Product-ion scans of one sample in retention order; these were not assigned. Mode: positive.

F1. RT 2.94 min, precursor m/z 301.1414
301.1425(100); 146.0929(3)

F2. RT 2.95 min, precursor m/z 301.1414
283.1404(100); 255.1083(45); 273.2806(29); 241.1601(29); 259.1479(26); 265.2305(22); 284.0939(22); 245.0919(20); 215.0691(18); 231.2278(16)

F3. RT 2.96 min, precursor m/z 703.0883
350.9827(100); 133.0863(31); 383.0088(20); 177.1125(13); 102.0675(5); 124.0808(4); 117.0913(3); 221.1391(3); 146.0940(2); 131.0707(2)

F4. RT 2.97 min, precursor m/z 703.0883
382.9432(100); 664.3798(76); 350.9499(58); 635.9399(28); 685.2913(24); 620.9028(23); 635.0173(18); 658.6271(14); 667.4653(13); 665.3116(11)

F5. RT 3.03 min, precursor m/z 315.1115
297.1173(100); 255.1638(45); 187.0946(45); 269.0955(43); 217.1695(16); 287.1729(16); 279.2214(10); 283.1947(10); 256.2645(9); 296.0869(9)

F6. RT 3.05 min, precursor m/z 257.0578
159.0485(100); 239.1714(23); 197.1021(9); 131.0544(8); 211.0851(6); 183.1382(6); 215.0950(5); 229.1239(5); 116.1062(5); 169.1034(4)

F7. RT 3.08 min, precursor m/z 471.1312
453.2041(100); 399.7004(86); 462.0063(51); 341.2067(47); 462.8318(46); 454.2516(35); 370.8338(18); 439.4653(12); 342.2167(10); 391.2446(10)

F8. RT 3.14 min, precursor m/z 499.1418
443.0796(100); 499.1422(21); 387.0169(17); 245.0945(15); 189.0316(7); 198.9927(6); 213.0085(5); 331.0872(1)

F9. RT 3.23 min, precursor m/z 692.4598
684.0074(100); 675.4204(43); 649.5643(40); 634.9630(32); 591.2112(29); 620.5279(29); 674.5661(7); 591.9776(7); 221.0688(7); 177.0923(6)

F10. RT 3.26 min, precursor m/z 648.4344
639.9193(100); 605.5049(66); 631.4001(40); 576.5107(40); 590.8847(25); 547.1999(23); 630.5988(6); 221.1402(6); 636.8130(5); 599.5331(5)

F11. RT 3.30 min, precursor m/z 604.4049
595.9199(100); 561.5127(80); 532.3905(64); 587.2800(37); 503.1752(24); 546.9500(23); 555.8927(7); 517.6599(6); 592.4493(6); 531.7209(5)

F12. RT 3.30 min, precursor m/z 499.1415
443.0797(100); 245.0944(39); 387.0168(36); 189.0316(35); 198.9927(25); 499.1407(7); 213.0085(6); 361.2357(3); 133.0862(2); 164.9217(2)

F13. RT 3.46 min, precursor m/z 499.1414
443.0801(100); 245.0947(43); 387.0172(39); 189.0318(38); 198.9929(29); 499.1422(6); 213.0086(2); 361.2359(2)

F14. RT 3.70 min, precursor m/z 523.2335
458.7589(100); 514.1921(49); 514.8476(36); 444.0302(27); 415.0809(27); 505.2560(14); 465.2530(13); 506.2426(8); 450.3489(8); 415.7803(7)

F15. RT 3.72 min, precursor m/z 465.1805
433.0896(100); 387.1491(66); 409.0693(37); 331.1064(4); 408.1714(4); 433.6910(3); 377.0641(3); 447.2538(2); 424.1296(1); 455.9915(1)

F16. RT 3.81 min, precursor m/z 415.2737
119.0715(100); 357.2194(80); 117.0603(76); 397.2503(53); 295.0912(22); 409.2284(19); 133.0545(17); 327.1439(11); 398.1464(10); 277.1599(9)

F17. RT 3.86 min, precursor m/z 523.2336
514.8230(100); 514.2026(17); 443.9815(15); 458.7243(14); 465.0980(7); 505.1598(6); 415.0711(5); 444.8825(3); 506.1901(3); 463.2542(2)

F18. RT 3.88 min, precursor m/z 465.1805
433.1372(100); 387.1958(68); 409.1208(39); 408.2710(4); 331.1637(4); 433.7463(3); 377.0511(3); 447.2955(2); 424.1568(2); 456.1035(1)

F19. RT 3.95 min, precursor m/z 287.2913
287.2876(100); 147.0896(100); 128.0783(13); 269.2110(11); 104.0788(9); 245.1221(3); 259.2762(3); 159.1788(2); 231.2507(2); 270.2245(2)

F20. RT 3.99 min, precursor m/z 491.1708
449.0982(100); 435.0994(25); 393.0347(18); 434.2618(5); 473.2751(5); 353.2461(4); 474.1637(3); 449.8283(3); 443.9276(2); 433.3301(1)

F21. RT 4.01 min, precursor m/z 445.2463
428.2869(100); 427.3302(42); 436.7483(15); 429.1253(10); 387.2922(6); 117.0686(3); 385.1509(3); 404.2154(3); 438.8655(2); 386.1829(2)

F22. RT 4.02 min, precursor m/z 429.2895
117.0353(100); 371.2155(96); 411.2601(36); 370.3925(14); 393.3737(13); 341.0294(12); 412.2607(11); 423.7826(9); 369.3775(7); 317.2577(6)

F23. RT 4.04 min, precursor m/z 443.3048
425.2794(100); 426.2925(100); 385.3092(68); 117.0813(67); 383.0380(5); 369.2459(4); 424.0950(4); 434.1595(4); 361.3026(3); 363.3550(3)

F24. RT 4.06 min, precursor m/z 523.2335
514.9838(100); 465.2413(83); 514.2960(79); 506.1805(75); 505.2392(45); 415.1067(17); 463.3171(12); 517.1697(12); 443.4173(10); 472.6876(10)

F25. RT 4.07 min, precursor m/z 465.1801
433.1123(100); 387.1830(65); 409.1074(40); 408.2990(5); 331.1419(4); 377.0389(3); 433.7545(2); 424.1479(2); 387.8314(1)

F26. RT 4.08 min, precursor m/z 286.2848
147.0612(100); 128.0208(14); 104.0672(11); 130.0447(2); 268.1524(2); 148.1596(1)

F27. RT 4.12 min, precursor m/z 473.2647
467.3238(100); 425.4938(31); 455.3310(16); 461.6915(8); 456.2246(6); 408.9801(6); 427.3504(5); 468.2295(5); 379.8154(5); 415.1664(4)

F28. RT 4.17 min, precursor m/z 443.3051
385.1817(100); 117.0659(93); 369.1497(18); 425.3130(17); 415.2668(15); 426.3004(10); 383.2643(10); 397.1829(5); 323.2428(4); 351.1765(3)

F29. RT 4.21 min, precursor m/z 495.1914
439.1078(100); 369.1609(14); 433.9122(12); 313.1296(2); 195.0280(2); 439.9972(2); 477.2549(1); 428.2692(1)

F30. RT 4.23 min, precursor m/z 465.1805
433.1279(100); 387.1802(64); 409.1260(53); 408.3200(5); 331.1342(4); 377.0676(3); 424.1535(1); 369.2892(1); 447.0949(1); 433.9396(1)

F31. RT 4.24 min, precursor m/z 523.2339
465.1599(100); 514.5516(27); 472.9456(25); 505.2556(24); 463.2143(19); 464.3448(13); 477.0072(13); 482.2410(10); 511.8168(10); 480.3195(9)

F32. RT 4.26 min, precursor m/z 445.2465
427.2679(100); 429.0722(65); 428.3962(59); 436.6898(58); 117.1554(52); 387.2981(50); 386.3618(44); 385.3055(20); 369.1447(19); 404.2243(19)

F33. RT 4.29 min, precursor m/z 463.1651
407.1029(100); 463.1659(30); 351.0401(20); 275.0087(12); 147.1173(1)

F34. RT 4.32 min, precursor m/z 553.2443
544.0619(100); 480.9846(48); 506.3924(34); 495.1830(24); 466.5348(17); 544.8903(12); 481.8459(7); 467.3146(6); 535.4150(5); 536.7292(4)

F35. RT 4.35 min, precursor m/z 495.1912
439.1413(100); 369.2004(13); 433.9482(8); 439.8278(3); 313.1584(2); 195.0723(1); 383.0954(1)

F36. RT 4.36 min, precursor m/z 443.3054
117.0452(100); 385.2064(89); 369.1817(36); 415.1902(36); 425.2010(16); 384.3133(14); 323.1035(10); 397.1611(10); 434.2872(7); 383.0733(6)

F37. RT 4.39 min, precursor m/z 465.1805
433.1858(100); 387.1905(65); 409.1277(32); 408.1560(6); 331.1521(4); 377.0976(2); 407.1766(2); 369.1978(1)

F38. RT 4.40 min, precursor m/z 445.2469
429.0535(100); 117.1488(85); 387.2492(84); 427.1097(73); 436.7050(50); 403.9632(25); 428.1415(24); 384.9997(24); 409.1752(23); 417.3142(22)

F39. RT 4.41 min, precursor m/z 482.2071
465.1067(100); 419.6554(72); 297.0927(19); 420.3796(13); 429.4408(9); 440.1819(8); 414.3563(3); 413.7361(2); 424.9490(2); 465.7688(2)

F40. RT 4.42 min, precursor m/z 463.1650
407.1030(100); 463.1660(27); 351.0402(17); 275.0087(9)

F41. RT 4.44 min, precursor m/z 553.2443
544.1442(100); 495.1849(38); 544.8811(14); 506.5018(8); 481.5826(3); 480.7939(3); 466.9760(3); 465.2049(2); 535.5182(2); 534.5750(2)

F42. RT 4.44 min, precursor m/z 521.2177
428.7318(100); 504.4372(27); 459.0833(25); 503.4466(18); 512.9099(17); 421.7843(15); 512.2706(12); 474.3400(11); 461.3300(9); 463.3846(7)

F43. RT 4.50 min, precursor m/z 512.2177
495.3133(100); 341.2003(79); 459.4285(73); 449.8295(30); 465.7071(27); 458.8185(26); 467.2535(26); 503.5896(20); 462.2506(18); 494.4300(15)

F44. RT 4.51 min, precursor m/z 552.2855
543.6390(100); 544.3895(18); 534.1794(12); 465.4075(10); 490.4492(7); 497.7554(7); 437.1439(5); 509.4652(5); 459.0482(4); 506.0997(4)

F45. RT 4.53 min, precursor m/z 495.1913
439.1122(100); 369.1839(15); 433.9099(4); 440.0947(2); 313.1408(1); 383.0558(1); 195.0273(1)

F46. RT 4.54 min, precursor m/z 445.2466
429.1983(100); 387.1693(67); 427.3751(44); 386.2309(30); 436.3259(29); 428.2299(19); 417.3944(19); 403.2116(14); 255.1370(13); 183.0750(12)

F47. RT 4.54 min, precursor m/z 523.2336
465.2273(100); 473.3061(82); 476.4765(66); 514.4074(47); 443.3808(27); 461.2068(25); 463.2637(24); 505.3725(24); 480.6565(22); 371.7944(15)

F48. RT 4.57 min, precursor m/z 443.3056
385.1335(100); 117.0493(93); 434.2910(44); 425.2722(6); 371.3219(5); 383.3854(4); 426.0759(4); 401.9771(3); 382.2068(2); 411.2982(2)

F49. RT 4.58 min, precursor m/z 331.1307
275.0322(100); 175.0001(70); 231.0323(43); 83.0420(12); 227.0273(9); 313.2035(9); 181.0133(8); 303.2973(3); 101.0808(3); 301.1291(3)

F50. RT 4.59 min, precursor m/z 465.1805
433.1095(100); 456.1219(71); 387.1683(71); 409.0623(54); 424.1193(21); 456.8383(13); 447.2399(8); 442.1641(6); 331.1628(4); 418.4012(4)

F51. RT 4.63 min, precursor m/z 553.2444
495.1908(100); 544.9018(32); 543.9891(26); 491.1166(22); 535.2825(20); 480.5832(13); 546.6054(13); 506.6078(10); 474.7136(10); 509.7542(10)

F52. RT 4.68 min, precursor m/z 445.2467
387.3621(100); 429.1501(48); 117.1056(47); 436.7153(43); 428.4801(34); 333.1169(33); 427.4695(32); 410.3075(23); 386.3364(17); 409.3739(17)

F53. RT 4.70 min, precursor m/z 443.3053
443.2989(100); 214.9680(11); 117.1137(8); 326.7357(7); 260.9057(6); 96.9696(6); 339.7290(6); 400.8361(6); 209.7939(5); 287.3311(5)

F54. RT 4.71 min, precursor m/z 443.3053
117.0823(100); 385.2600(79); 434.1792(15); 434.9507(7); 425.2911(5); 383.1742(3); 426.3085(2); 407.3300(2); 427.9081(2); 300.3304(2)

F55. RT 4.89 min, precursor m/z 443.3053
385.1090(100); 117.0474(90); 425.3909(4); 397.2576(3); 426.1711(2); 383.1152(2); 371.8638(1); 355.3926(1); 402.1500(1); 323.2977(1)

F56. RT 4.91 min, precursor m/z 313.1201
257.0312(100); 83.0819(57); 295.2338(45); 175.0276(31); 267.1198(11); 253.2079(8); 227.0573(6); 277.2199(6); 225.2510(5); 169.2207(5)

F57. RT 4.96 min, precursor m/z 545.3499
488.1241(100); 478.3140(81); 495.2718(17); 482.4487(12); 462.8945(2); 444.7269(2); 487.4244(2); 536.3397(2); 491.2714(2); 445.4867(1)

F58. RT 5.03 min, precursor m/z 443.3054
443.2990(100); 275.1112(13); 196.9588(8); 232.1116(7); 214.9690(5); 127.8796(5); 114.8915(4); 113.9857(4); 267.0603(4); 169.0448(3)

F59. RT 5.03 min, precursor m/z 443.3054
385.0910(100); 117.0690(88); 397.1151(9); 425.1367(7); 383.8279(4); 381.3536(2); 382.8827(2); 275.1840(2); 420.0041(1); 344.0627(1)

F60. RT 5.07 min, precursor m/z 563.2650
517.1520(100); 507.1420(93); 497.3314(71); 496.2024(69); 512.9601(62); 491.1107(26); 554.9533(26); 553.9492(22); 545.2938(16); 509.4410(14)

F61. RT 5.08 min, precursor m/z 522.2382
422.0863(100); 449.1199(27); 422.7735(23); 505.0282(19); 429.3173(5); 413.8624(5); 473.1137(5); 513.3178(4); 466.0905(3); 476.3114(3)

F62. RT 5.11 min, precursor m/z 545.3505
478.3816(100); 488.1676(11); 498.5649(11); 539.4442(8); 502.7842(6); 495.3012(4); 463.0459(2); 482.3557(2); 499.2686(1); 533.8909(1)

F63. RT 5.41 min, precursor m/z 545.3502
477.9868(100); 445.3425(100); 459.1924(91); 472.7073(67); 459.8881(24); 462.7891(18); 473.8111(18); 446.3781(17); 491.6715(16); 463.6704(13)

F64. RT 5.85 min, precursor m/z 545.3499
536.3843(100); 495.2779(72); 491.0536(55); 478.4294(46); 473.2276(32); 499.1918(30); 356.9254(24); 474.2596(23); 527.3430(20); 483.3549(18)

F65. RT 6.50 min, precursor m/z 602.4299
133.0860(100); 177.1124(39); 102.0674(16); 221.1388(15); 124.0806(11); 155.0987(9); 199.1254(8); 146.0940(5); 131.0700(4); 580.3375(3)

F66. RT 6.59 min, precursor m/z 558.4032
133.0861(100); 177.1124(41); 124.0808(15); 102.0674(14); 221.1386(13); 155.0994(9); 199.1256(9); 146.0940(7); 131.0701(5); 265.1665(4)

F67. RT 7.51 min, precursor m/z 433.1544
326.7267(100); 377.0958(73); 335.1831(39); 279.1032(25); 321.0310(21); 318.1882(15); 424.7784(13); 215.1340(9); 245.0133(8); 223.0656(7)

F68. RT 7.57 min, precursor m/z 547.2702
133.0863(100); 305.7036(15); 153.8050(14); 298.3604(13); 223.0846(13); 321.7785(13); 193.9899(13); 180.0465(12)

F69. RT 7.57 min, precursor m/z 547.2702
529.3558(100); 530.3513(54); 491.2935(45); 503.4732(22); 133.0329(21); 487.2113(21); 177.0780(16); 459.3164(13); 489.2673(12); 538.5621(10)

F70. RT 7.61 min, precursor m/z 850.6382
636.4459(100); 637.3871(100); 635.4254(31); 833.6282(22); 832.5991(10); 592.3805(3); 353.2284(2); 548.3012(2); 309.2244(2); 593.3597(2)

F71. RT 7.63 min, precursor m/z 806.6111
593.3279(100); 592.3868(75); 591.4445(20); 789.5384(18); 788.4153(3); 548.3821(2); 549.4186(2); 177.0905(2); 221.0805(2); 504.2836(2)

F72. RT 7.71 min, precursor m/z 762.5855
548.2855(100); 547.4153(56); 744.4382(20); 549.2155(17); 745.4987(3); 177.1342(2); 504.3082(2); 309.1276(2); 503.2905(2); 353.2131(2)

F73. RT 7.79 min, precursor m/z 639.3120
583.2504(100); 527.1875(32); 582.2480(29); 526.1846(17); 639.3140(15); 394.0911(9); 395.0929(7); 393.0875(5); 471.1251(3); 337.0245(3)

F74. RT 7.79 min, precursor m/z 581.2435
581.2454(100); 525.1819(90); 393.0882(52); 337.0253(37); 469.1194(22); 526.1853(21); 147.1175(7); 239.0477(7); 394.0915(6); 470.1226(4)

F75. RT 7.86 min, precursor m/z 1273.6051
581.2443(100); 525.1808(29); 637.3069(26); 393.0884(11); 526.1628(4); 469.0970(3); 337.0275(2); 467.5600(2); 341.8180(2); 740.6439(2)

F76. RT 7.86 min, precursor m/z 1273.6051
637.3660(100); 581.2928(36); 525.2127(12); 469.1197(2)

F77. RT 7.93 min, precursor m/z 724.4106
638.4643(100); 637.4076(40); 706.5125(34); 692.4631(31); 707.4703(27); 632.1011(23); 690.5306(19); 586.7859(18); 688.4791(16); 288.0649(16)

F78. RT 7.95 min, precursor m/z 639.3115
583.2501(100); 527.1871(31); 582.2476(23); 526.1842(16); 639.3136(15); 394.0909(8); 395.0923(7); 393.0876(4); 525.1716(4); 337.0237(3)

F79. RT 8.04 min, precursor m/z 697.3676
637.3427(100); 591.0396(58); 625.8798(27); 689.0172(12); 679.6370(12); 659.1609(11); 680.5504(9); 638.4540(8); 639.4294(7); 626.5538(7)

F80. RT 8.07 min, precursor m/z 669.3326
369.1839(100); 613.2710(80); 557.2079(53); 313.1210(33); 669.3343(32); 181.0266(21); 283.1102(13); 245.0946(8); 501.1457(4); 227.0477(4)

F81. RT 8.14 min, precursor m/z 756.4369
669.3337(100); 613.2700(50); 133.0862(18); 756.4366(16); 369.1836(11); 177.1118(7); 476.4968(5); 475.9141(4); 101.0272(4); 629.9435(4)

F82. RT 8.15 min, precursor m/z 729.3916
670.3361(100); 614.2728(90); 671.3388(42); 615.2804(38); 370.1857(37); 369.1843(37); 613.2692(25); 558.2092(23); 557.2012(13); 371.1888(12)

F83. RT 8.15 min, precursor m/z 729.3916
670.3539(100); 671.3591(23); 669.3517(16)

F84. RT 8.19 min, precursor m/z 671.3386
370.1868(100); 614.2740(96); 615.2766(85); 369.1837(68); 558.2114(59); 671.3391(45); 559.2136(40); 371.1895(38); 313.1209(27); 181.0266(26)

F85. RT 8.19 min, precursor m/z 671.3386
614.3412(100); 615.1661(71); 613.5598(19); 370.1922(7); 558.2087(6); 369.1877(5); 559.1816(4); 371.1927(2); 557.2049(2); 615.8228(1)

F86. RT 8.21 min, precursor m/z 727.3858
669.3337(100); 613.2700(77); 369.1842(30); 557.2107(13); 577.1479(6); 283.1106(5); 637.2974(5); 396.7463(5); 191.9033(5); 217.7994(5)

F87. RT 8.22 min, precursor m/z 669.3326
369.1837(100); 613.2707(97); 557.2076(54); 669.3340(44); 313.1208(29); 181.0265(17); 283.1101(12); 245.0946(7); 383.1990(4); 501.1465(3)

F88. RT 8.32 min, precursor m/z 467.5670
167.0916(100); 121.0939(23); 120.0767(18); 432.3551(9); 168.0752(4); 448.7024(4); 235.1526(3); 450.3313(2); 236.1713(2)

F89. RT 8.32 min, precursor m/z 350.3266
171.0970(100); 218.1403(95); 333.2874(59); 350.3291(12); 151.1455(7); 144.1710(5); 143.0849(5); 171.9935(2); 189.0927(2); 117.1210(1)

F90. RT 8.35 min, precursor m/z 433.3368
205.1055(100); 206.1117(96); 163.1171(63); 223.1385(59); 373.3160(21); 162.1109(19); 133.1085(16); 191.1122(8); 204.0995(6); 372.3093(6)

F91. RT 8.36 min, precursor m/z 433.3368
223.1345(100); 401.3523(62); 415.4510(26); 400.3825(21); 373.3385(17); 205.1416(13); 206.1311(12); 414.4099(11); 133.0440(7); 372.3458(5)

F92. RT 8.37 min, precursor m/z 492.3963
475.1522(100); 447.3234(18); 392.8335(15); 433.1530(12); 457.2481(9); 311.2940(8); 281.1710(7); 434.1989(7); 484.0298(7); 456.3822(6)

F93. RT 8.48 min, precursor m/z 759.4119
283.2639(100); 284.2671(44); 401.2100(15); 133.0863(13); 701.3589(6); 177.1126(4); 134.0898(2); 245.0941(2); 327.2907(1); 184.0739(1)

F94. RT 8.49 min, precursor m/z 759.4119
741.5469(100); 283.2480(44); 701.3495(43); 742.5147(40); 284.2304(10); 415.2881(3); 459.2783(2); 327.2160(1); 416.4201(1); 697.5204(1)

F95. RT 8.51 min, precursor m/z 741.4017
683.3489(100); 283.2639(77); 627.2862(69); 369.1839(31); 571.2238(11); 599.2540(11); 133.0864(9); 655.3185(8); 219.1742(6); 522.3444(5)

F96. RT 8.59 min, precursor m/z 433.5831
133.1084(100); 133.0835(45); 114.0663(2); 134.1115(1)

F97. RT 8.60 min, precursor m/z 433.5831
133.0708(100); 416.1549(6); 386.7505(6); 134.0770(3); 321.1782(2); 388.2254(2); 166.1502(1); 373.1242(1)

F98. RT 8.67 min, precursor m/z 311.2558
311.2564(100); 109.1014(2); 95.0855(1); 123.1171(1); 223.0946(1); 252.2074(1); 121.1018(1); 135.1176(1); 151.1484(1); 97.1013(1)

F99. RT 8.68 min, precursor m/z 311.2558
293.1599(100); 279.1567(28); 251.1473(28); 275.1848(23); 265.0516(22); 197.1432(15); 123.0266(14); 153.0531(12); 199.1266(11); 237.2154(11)

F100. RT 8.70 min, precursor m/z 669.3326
369.1837(100); 613.2707(95); 557.2075(57); 669.3339(41); 313.1209(32); 181.0266(18); 283.1100(13); 245.0945(8); 501.1455(4); 383.1993(4)

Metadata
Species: Homo sapiens
MS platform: LTQ Velos ETD
Sample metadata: clinical group: reference population (no known metabolic disease); material: cerebrospinal fluid; method: lipidomics LC-MS/MS positive mode
Dataset: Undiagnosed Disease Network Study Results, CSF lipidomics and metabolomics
